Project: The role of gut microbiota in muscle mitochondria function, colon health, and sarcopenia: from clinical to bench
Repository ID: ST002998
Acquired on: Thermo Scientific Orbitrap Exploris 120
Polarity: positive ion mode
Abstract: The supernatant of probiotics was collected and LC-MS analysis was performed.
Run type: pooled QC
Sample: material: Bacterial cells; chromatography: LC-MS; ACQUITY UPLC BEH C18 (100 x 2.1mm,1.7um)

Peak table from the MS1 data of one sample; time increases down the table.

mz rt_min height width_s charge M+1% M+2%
748.5 1.82 4.2e6 11 - - -
523.2 1.82 3.8e6 3 1 23 -
597.9 1.82 3.1e6 9 - - -
222.1 1.82 1.2e6 6 - - -
1113.2 1.82 9.5e5 15 - - -
1112.7 1.82 8.9e5 13 1 78 -
207.1 1.82 8.6e5 5 - - -
724.1 1.82 8.2e5 13 - - -
723.8 1.82 8.1e5 13 - - -
685.8 1.82 8.1e5 11 - - -
842.5 1.82 6.9e5 11 - - -
299.0 1.82 6.9e5 3 - - -
1062.4 1.82 6.8e5 6 - - -
155.2 1.82 6.4e5 3 - - -
954.1 1.82 6.3e5 3 - - -
1076.7 1.82 6.2e5 11 1 59 -
1092.2 1.82 6.1e5 11 - - -
1062.7 1.82 5.5e5 7 - - -
482.8 1.82 5.4e5 7 - - -
1135.7 1.82 4.9e5 3 - - -
150.1 1.82 4.9e5 5 - - -
312.1 1.83 1.5e6 5 - - -
219.1 1.83 1.1e6 7 - - -
700.8 1.83 5.8e5 10 - - -
290.1 1.84 5.7e6 7 1 14 -
272.1 1.84 1.6e6 7 - - -
375.2 1.84 1.6e6 4 - - -
952.6 1.84 8.9e5 12 - - -
652.3 1.84 7.3e5 3 - - -
634.4 1.84 5.3e5 4 - - -
701.1 1.84 5.2e5 7 - - -
205.1 1.85 3.4e6 4 - - -
482.3 1.85 1.1e6 9 - - -
323.1 1.85 9.9e5 5 - - -
227.1 1.85 7.2e5 5 - - -
340.2 1.85 7.1e5 5 - - -
407.2 1.85 6.6e5 4 - - -
690.3 1.85 5.8e5 3 - - -
141.1 1.85 5.7e5 4 - - -
310.1 1.85 5.4e5 3 - - -
734.5 1.85 5.3e5 4 - - -
289.1 1.85 5.1e5 3 - - -
223.1 1.85 4.6e5 13 - - -
390.2 1.86 4.8e6 4 1 21 -
229.1 1.86 4.0e6 3 - - -
504.3 1.86 3.9e6 3 - - -
97.1 1.86 1.7e6 4 1 15 -
144.1 1.86 1.2e6 3 - - -
452.3 1.86 1.1e6 16 - - -
120.1 1.86 8.5e5 6 - - -
178.1 1.86 5.9e5 13 - - -
748.2 1.88 4.8e6 12 - - -
336.1 1.88 3.4e6 5 - - -
273.1 1.88 1.4e6 6 - - -
215.1 1.88 9.9e5 8 - - -
412.2 1.88 9.9e5 5 1 29 -
428.2 1.88 7.9e5 5 - - -
100.1 1.88 7.4e5 5 - - -
747.1 1.88 6.2e5 16 - - -
577.9 1.88 6.2e5 6 - - -
241.1 1.88 5.0e5 3 - - -
762.8 1.89 3.8e6 14 1 14 -
762.5 1.89 3.1e6 13 - - -
763.2 1.89 3.0e6 9 - - -
619.4 1.89 2.5e6 7 - - -
619.9 1.89 1.4e6 9 - - -
577.4 1.89 9.1e5 9 - - -
975.1 1.89 7.0e5 13 - - -
296.1 1.89 6.8e5 5 - - -
715.5 1.89 6.8e5 13 - - -
1135.2 1.89 5.6e5 5 - - -
747.5 1.89 5.5e5 7 - - -
228.1 1.90 5.1e6 4 - - -
211.1 1.90 2.4e6 4 1 13 -
352.2 1.90 1.8e6 5 - - -
408.2 1.90 1.4e6 11 - - -
428.3 1.90 1.4e6 3 - - -
259.1 1.90 1.2e6 4 - - -
429.3 1.90 7.6e5 7 - - -
738.8 1.90 6.9e5 12 1 71 -
738.5 1.90 6.3e5 7 - - -
739.5 1.90 6.3e5 9 - - -
504.8 1.90 6.2e5 8 - - -
368.2 1.90 5.3e5 4 - - -
313.2 1.90 5.3e5 3 - - -
281.1 1.91 3.9e6 3 - - -
532.8 1.91 6.8e5 11 - - -
703.8 1.91 5.6e5 4 - - -
88.1 1.92 4.6e6 3 - - -
163.1 1.92 8.9e5 6 - - -
348.2 1.92 7.8e5 5 - - -
996.6 1.92 4.9e5 16 - - -
186.1 1.93 3.7e6 6 - - -
298.1 1.93 2.9e6 6 - - -
777.2 1.93 2.5e6 8 1 35 -
777.5 1.93 2.4e6 11 1 19 -
84.1 1.93 2.3e6 41 - - -
380.2 1.93 2.2e6 8 1 19 -
152.1 1.93 1.2e6 4 - - -
242.1 1.93 1.1e6 7 - - -
763.5 1.93 1.1e6 15 - - -
670.8 1.93 9.1e5 11 - - -
470.3 1.93 8.3e5 4 - - -
320.1 1.93 7.7e5 5 - - -
753.8 1.93 7.1e5 11 - - -
332.2 1.93 7.0e5 3 - - -
351.2 1.93 6.6e5 5 - - -
975.1 1.93 4.9e5 8 - - -
316.2 1.94 6.7e6 6 1 17 -
356.2 1.94 6.1e6 3 1 18 -
474.3 1.94 3.1e6 13 - - -
777.8 1.94 1.7e6 11 - - -
641.4 1.94 1.4e6 7 - - -
526.3 1.94 1.4e6 8 - - -
792.5 1.94 1.3e6 11 - - -
378.2 1.94 1.2e6 4 - - -
641.9 1.94 9.5e5 7 - - -
247.1 1.94 9.0e5 5 - - -
201.1 1.94 8.4e5 7 - - -
700.1 1.94 7.8e5 11 - - -
389.2 1.94 7.6e5 4 - - -
599.3 1.94 5.9e5 5 - - -
753.5 1.94 5.6e5 7 - - -
452.8 1.94 5.5e5 18 - - -
169.1 1.95 1.8e6 4 - - -
671.4 1.95 1.6e6 9 - - -
792.2 1.95 1.6e6 9 - - -
791.8 1.95 1.4e6 12 1 39 -
227.1 1.95 1.3e6 5 - - -
544.4 1.96 1.2e6 4 1 28 -
435.3 1.96 1.1e6 6 1 26 -
655.8 1.96 9.7e5 7 - - -
700.5 1.96 9.1e5 7 - - -
526.8 1.96 8.4e5 9 - - -
656.1 1.96 7.5e5 11 - - -
670.4 1.96 6.5e5 21 - - -
202.1 1.96 6.2e5 5 - - -
564.3 1.96 6.1e5 5 - - -
463.2 1.96 6.1e5 7 - - -
752.8 1.96 5.7e5 10 - - -
821.2 1.96 5.1e5 13 - - -
86.1 1.98 6.6e6 4 - - -
261.1 1.98 1.8e6 7 1 13 -
350.2 1.98 1.7e6 4 - - -
474.8 1.98 1.5e6 15 - - -
620.4 1.98 1.5e6 3 1 28 -
685.4 1.98 1.3e6 5 - - -
338.2 1.98 1.3e6 6 1 26 -
354.1 1.98 1.3e6 4 - - -
685.1 1.98 8.8e5 12 - - -
663.4 1.98 8.5e5 7 1 42 -
768.2 1.98 7.1e5 3 - - -
715.1 1.98 6.9e5 17 - - -
546.4 1.98 6.6e5 6 - - -
753.1 1.98 6.5e5 9 - - -
554.8 1.98 6.4e5 5 - - -
693.4 1.98 6.1e5 10 - - -
524.3 1.98 5.7e5 4 - - -
481.3 1.98 5.0e5 3 - - -
744.8 1.98 4.6e5 15 - - -
844.9 1.98 4.6e5 7 - - -
253.2 1.99 3.1e6 5 - - -
365.2 1.99 1.6e6 5 - - -
185.2 1.99 1.4e6 5 - - -
374.2 1.99 1.3e6 4 - - -
394.2 1.99 1.2e6 8 1 23 -
604.3 1.99 1.1e6 7 1 30 -
974.6 1.99 9.8e5 9 - - -
398.2 1.99 9.7e5 11 - - -
806.5 1.99 9.6e5 11 1 77 -
309.1 1.99 9.4e5 6 - - -
807.2 1.99 8.6e5 9 - - -
231.4 1.99 8.5e5 3 - - -
714.5 1.99 7.5e5 4 - - -
714.8 1.99 7.3e5 9 - - -
996.6 1.99 6.4e5 4 - - -
836.2 1.99 6.4e5 7 - - -
821.9 1.99 6.2e5 9 - - -
835.9 1.99 6.1e5 5 1 50 -
729.8 1.99 6.0e5 15 - - -
752.5 1.99 5.5e5 10 - - -
192.1 1.99 5.3e5 3 - - -
822.2 1.99 5.0e5 4 - - -
89.0 2.00 2.3e6 3 - - -
342.2 2.00 2.1e6 4 - - -
106.1 2.00 1.4e6 3 - - -
225.2 2.00 1.3e6 5 - - -
461.3 2.00 1.1e6 4 - - -
806.9 2.00 9.2e5 12 - - -
663.9 2.00 7.6e5 5 - - -
635.3 2.00 6.3e5 3 - - -
981.1 2.00 5.0e5 5 - - -
496.8 2.01 4.1e6 11 - - -
188.1 2.01 2.6e6 9 1 12 -
548.3 2.01 1.7e6 7 - - -
310.2 2.01 1.4e6 4 - - -
183.1 2.01 1.3e6 4 - - -
497.3 2.01 1.3e6 11 - - -
782.5 2.01 9.9e5 8 - - -
1018.6 2.01 9.4e5 11 1 59 -
243.1 2.01 9.3e5 5 - - -
767.2 2.01 8.3e5 5 - - -
72.1 2.01 8.1e5 6 - - -
548.8 2.01 7.9e5 7 - - -
821.5 2.01 7.5e5 9 - - -
997.1 2.01 5.8e5 10 - - -
674.4 2.01 5.4e5 4 - - -
576.9 2.01 5.4e5 9 - - -
287.1 2.01 5.2e5 8 - - -
165.1 2.01 4.8e5 23 - - -
449.2 2.02 2.2e6 7 - - -
657.4 2.02 2.0e6 4 1 37 22
588.4 2.02 1.4e6 6 1 35 14
326.1 2.02 7.5e5 3 - - -
362.2 2.02 5.6e5 3 - - -
525.3 2.02 4.9e5 12 - - -
674.8 2.02 4.7e5 6 - - -
308.2 2.03 5.5e6 3 - - -
336.2 2.03 5.2e6 4 1 17 -
427.3 2.03 4.7e6 5 1 20 -
216.1 2.03 2.0e6 4 1 22 -
586.4 2.03 1.6e6 3 - - -
408.2 2.03 1.3e6 4 1 33 -
112.1 2.03 1.0e6 5 - - -
699.8 2.03 9.2e5 11 - - -
455.3 2.03 7.5e5 11 - - -
415.3 2.03 7.3e5 15 - - -
282.1 2.03 6.7e5 5 - - -
142.1 2.03 6.5e5 4 - - -
781.8 2.03 6.3e5 12 - - -
101.1 2.03 6.1e5 3 - - -
689.1 2.03 6.0e5 3 - - -
638.3 2.03 5.7e5 3 - - -
194.1 2.03 4.8e5 7 - - -
199.1 2.04 1.1e6 3 - - -
230.1 2.04 5.1e5 7 - - -
356.2 2.05 5.5e6 5 1 17 19
123.1 2.05 2.7e6 4 - - -
378.2 2.05 1.2e6 5 - - -
675.4 2.05 5.5e5 5 1 27 -
213.1 2.06 1.9e6 4 - - -
149.1 2.06 1.6e6 6 1 20 -
215.1 2.06 1.3e6 5 - - -
782.2 2.06 7.8e5 12 1 74 -
570.9 2.06 7.1e5 5 - - -
767.5 2.06 6.3e5 13 - - -
543.3 2.06 5.6e5 7 - - -
743.8 2.06 4.8e5 24 - - -
181.1 2.08 2.5e6 4 - - -
592.9 2.08 5.3e5 6 - - -
261.1 2.09 1.8e6 4 - - -
370.2 2.09 1.5e6 3 - - -
247.1 2.09 1.1e6 5 - - -
401.3 2.09 1.1e6 9 1 22 -
592.4 2.09 1.1e6 6 - - -
564.8 2.09 9.1e5 8 - - -
392.2 2.09 8.8e5 3 - - -
550.8 2.09 6.6e5 6 - - -
283.1 2.09 6.4e5 3 - - -
754.2 2.09 5.0e5 7 - - -
227.1 2.10 5.2e6 5 1 23 -
631.1 2.10 4.0e6 3 1 29 -
350.2 2.10 1.7e6 5 1 17 25
475.3 2.10 1.5e6 11 1 30 -
1062.6 2.10 1.1e6 11 - - -
273.1 2.10 8.5e5 5 - - -
796.5 2.10 8.0e5 11 - - -
797.2 2.10 7.7e5 12 - - -
744.5 2.10 4.7e5 16 - - -
366.2 2.11 2.0e6 9 1 20 -
330.2 2.11 1.3e6 5 - - -
156.1 2.11 8.0e5 3 - - -
368.2 2.12 1.5e6 6 - - -
307.0 2.12 1.4e6 5 - - -
374.2 2.12 1.4e6 5 1 25 -
768.8 2.12 6.9e5 8 - - -
167.1 2.12 6.8e5 6 - - -
813.2 2.12 6.6e5 3 - - -
769.2 2.12 6.0e5 4 - - -
733.5 2.12 5.5e5 3 - - -
528.3 2.12 4.7e5 8 - - -
291.1 2.13 3.6e6 4 1 13 -
239.1 2.13 3.4e6 3 1 12 -
559.1 2.13 2.4e6 3 - - -
397.2 2.13 2.3e6 3 - - -
768.5 2.13 9.1e5 7 - - -
587.3 2.13 6.5e5 5 - - -
679.4 2.13 6.2e5 7 - - -
797.5 2.13 6.0e5 15 - - -
701.4 2.13 5.4e5 3 - - -
269.1 2.14 5.6e6 4 1 10 -
537.2 2.14 2.9e6 3 - - -
576.2 2.14 2.8e6 3 1 29 -
245.1 2.14 2.4e6 4 - - -
441.2 2.14 1.7e6 3 - - -
783.5 2.14 1.7e6 5 1 14 -
783.2 2.14 1.5e6 3 1 29 -
1106.7 2.14 1.3e6 7 1 61 26
570.3 2.14 1.3e6 3 1 28 -
811.5 2.14 1.2e6 8 - - -
586.8 2.14 1.2e6 7 - - -
1150.7 2.14 1.1e6 9 1 47 -
796.8 2.14 1.1e6 11 - - -
825.9 2.14 1.0e6 7 - - -
811.2 2.14 1.0e6 7 1 62 -
445.3 2.14 1.0e6 6 - - -
324.2 2.14 9.7e5 5 - - -
783.8 2.14 8.8e5 5 - - -
614.4 2.14 7.6e5 6 - - -
572.8 2.14 5.7e5 8 - - -
1063.6 2.14 5.5e5 12 - - -
744.1 2.14 5.5e5 14 - - -
687.3 2.14 5.5e5 3 - - -
773.8 2.14 5.0e5 6 - - -
760.4 2.14 4.8e5 8 - - -
758.8 2.14 4.5e5 7 1 34 -
636.3 2.15 7.2e6 3 1 39 8
237.1 2.15 7.1e6 3 1 12 -
346.2 2.15 5.5e6 7 1 18 -
798.2 2.15 3.0e6 4 - - -
797.8 2.15 1.8e6 5 1 34 -
798.5 2.15 1.7e6 4 - - -
658.3 2.15 1.7e6 3 1 40 -
826.2 2.15 1.6e6 6 - - -
840.9 2.15 1.4e6 11 - - -
811.8 2.15 1.2e6 7 - - -
826.5 2.15 1.1e6 7 - - -
594.8 2.15 1.0e6 4 - - -
841.2 2.15 9.4e5 3 - - -
608.8 2.15 9.3e5 5 - - -
826.9 2.15 9.2e5 11 - - -
465.2 2.15 5.9e5 10 - - -
802.5 2.15 5.7e5 9 1 68 -
617.3 2.15 5.4e5 6 - - -
505.3 2.16 6.8e6 5 1 33 7
322.2 2.16 4.6e6 3 - - -
406.2 2.16 3.3e6 3 1 16 -
449.3 2.16 2.4e6 4 1 21 -
812.9 2.16 2.2e6 5 - - -
597.9 2.16 1.4e6 9 - - -
575.8 2.16 1.2e6 9 - - -
243.1 2.16 8.9e5 4 - - -
336.2 2.16 8.5e5 5 - - -
616.8 2.16 7.3e5 9 1 43 -
590.3 2.16 5.5e5 5 - - -
526.4 2.16 4.5e5 3 - - -
813.2 2.18 2.3e6 5 - - -
812.5 2.18 2.1e6 5 1 40 -
173.1 2.18 1.8e6 3 - - -
564.4 2.18 1.2e6 6 - - -
527.3 2.18 1.2e6 8 - - -
313.1 2.18 8.7e5 4 - - -
316.2 2.19 3.0e6 4 - - -
277.1 2.20 2.7e6 3 - - -
580.3 2.20 2.3e6 5 1 44 -
827.2 2.20 2.3e6 5 1 51 -
827.9 2.20 1.7e6 6 - - -
413.2 2.20 1.4e6 3 - - -
657.4 2.20 1.3e6 7 - - -
598.4 2.20 8.6e5 15 - - -
666.4 2.20 8.1e5 3 - - -
596.3 2.20 7.9e5 5 - - -
620.4 2.20 7.5e5 11 - - -
440.2 2.20 6.5e5 3 - - -
842.2 2.21 4.1e6 3 1 22 -
320.2 2.21 3.7e6 3 - - -
842.5 2.21 3.4e6 3 - - -
841.9 2.21 3.2e6 3 1 83 -
827.5 2.21 2.9e6 6 - - -
275.1 2.21 1.3e6 3 - - -
532.3 2.21 1.1e6 7 - - -
840.5 2.21 1.1e6 11 - - -
841.2 2.21 1.1e6 4 - - -
487.3 2.21 9.1e5 3 - - -
688.4 2.21 9.0e5 4 - - -
387.2 2.21 8.8e5 3 - - -
623.3 2.21 6.8e5 6 - - -
479.3 2.22 3.9e6 2 - - -
857.6 2.22 2.5e6 4 - - -
841.5 2.22 1.3e6 4 - - -
710.4 2.22 7.4e5 3 - - -
364.2 2.22 7.3e5 7 - - -
230.1 2.23 1.5e6 5 - - -
199.1 2.23 1.3e6 3 - - -
239.1 2.24 7.0e6 3 1 11 -
404.1 2.24 6.3e6 3 - - -
856.9 2.24 4.8e6 5 - - -
574.3 2.24 8.8e5 5 - - -
701.4 2.24 7.5e5 9 - - -
279.2 2.24 7.3e5 9 - - -
831.9 2.24 5.9e5 6 - - -
1194.7 2.24 4.6e5 12 - - -
871.2 2.25 7.1e6 3 1 47 -
72.3 2.25 6.8e6 3 - - -
871.9 2.25 6.8e6 3 - - -
409.2 2.25 5.9e6 4 - - -
871.6 2.25 5.6e6 3 1 32 -
856.5 2.25 4.1e6 5 - - -
857.2 2.25 3.7e6 5 - - -
884.9 2.25 3.3e6 3 - - -
